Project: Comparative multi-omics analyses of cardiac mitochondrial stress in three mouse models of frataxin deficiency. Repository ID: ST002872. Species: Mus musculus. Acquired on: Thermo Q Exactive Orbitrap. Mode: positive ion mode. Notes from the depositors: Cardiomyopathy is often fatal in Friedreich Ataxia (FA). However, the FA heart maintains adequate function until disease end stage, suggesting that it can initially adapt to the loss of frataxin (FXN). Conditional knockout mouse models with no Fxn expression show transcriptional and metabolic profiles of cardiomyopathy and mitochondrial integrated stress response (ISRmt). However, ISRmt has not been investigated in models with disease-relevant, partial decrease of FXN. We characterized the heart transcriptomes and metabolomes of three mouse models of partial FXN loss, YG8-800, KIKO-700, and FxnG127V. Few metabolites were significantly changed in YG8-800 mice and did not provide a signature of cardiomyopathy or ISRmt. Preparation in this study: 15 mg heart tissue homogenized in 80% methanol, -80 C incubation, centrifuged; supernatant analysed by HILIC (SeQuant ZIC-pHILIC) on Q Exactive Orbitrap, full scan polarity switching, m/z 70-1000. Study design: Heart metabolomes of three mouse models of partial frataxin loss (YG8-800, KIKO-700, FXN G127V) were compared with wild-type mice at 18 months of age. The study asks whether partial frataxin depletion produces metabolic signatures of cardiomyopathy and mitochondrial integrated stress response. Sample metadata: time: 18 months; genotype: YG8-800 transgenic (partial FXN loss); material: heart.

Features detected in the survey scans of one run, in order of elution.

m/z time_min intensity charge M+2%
153.066 3.55 3.5e5 1 -
154.050 3.55 5.4e4 - -
202.191 3.55 4.9e4 - -
170.092 3.58 9.2e4 - -
130.050 3.58 2.5e4 - -
175.047 3.60 7.3e4 - -
177.066 3.60 4.8e4 - -
133.076 3.62 1.0e5 - -
402.233 3.62 4.2e4 - -
154.086 3.67 6.1e4 - -
86.023 3.67 3.1e4 - -
236.200 3.69 2.6e4 - -
191.081 3.69 2.5e4 - -
167.092 3.71 9.6e4 - -
185.954 3.71 6.5e4 - -
150.058 3.71 4.7e4 - -
84.044 3.76 3.3e4 - -
147.076 3.76 2.9e4 - -
148.097 3.85 2.8e5 1 -
130.086 3.85 2.0e5 1 -
154.097 3.85 8.8e4 - -
222.185 3.91 3.5e5 1 3
141.102 3.91 7.3e4 - -
123.079 3.91 6.0e4 - -
288.191 3.91 4.0e4 - -
125.071 3.94 2.9e5 - -
208.064 3.98 2.9e4 - -
193.108 4.05 5.1e4 - -
258.169 4.07 7.1e4 1 -
266.211 4.12 8.2e4 - -
140.082 4.12 6.2e4 - -
192.944 4.12 5.4e4 - -
107.967 4.14 1.6e5 - -
165.925 4.14 4.5e4 - -
96.064 4.16 5.2e4 - -
134.117 4.16 2.7e4 - -
250.902 4.16 2.5e4 - -
118.122 4.18 6.3e4 - -
164.143 4.27 6.5e4 - -
256.133 4.27 2.9e4 - -
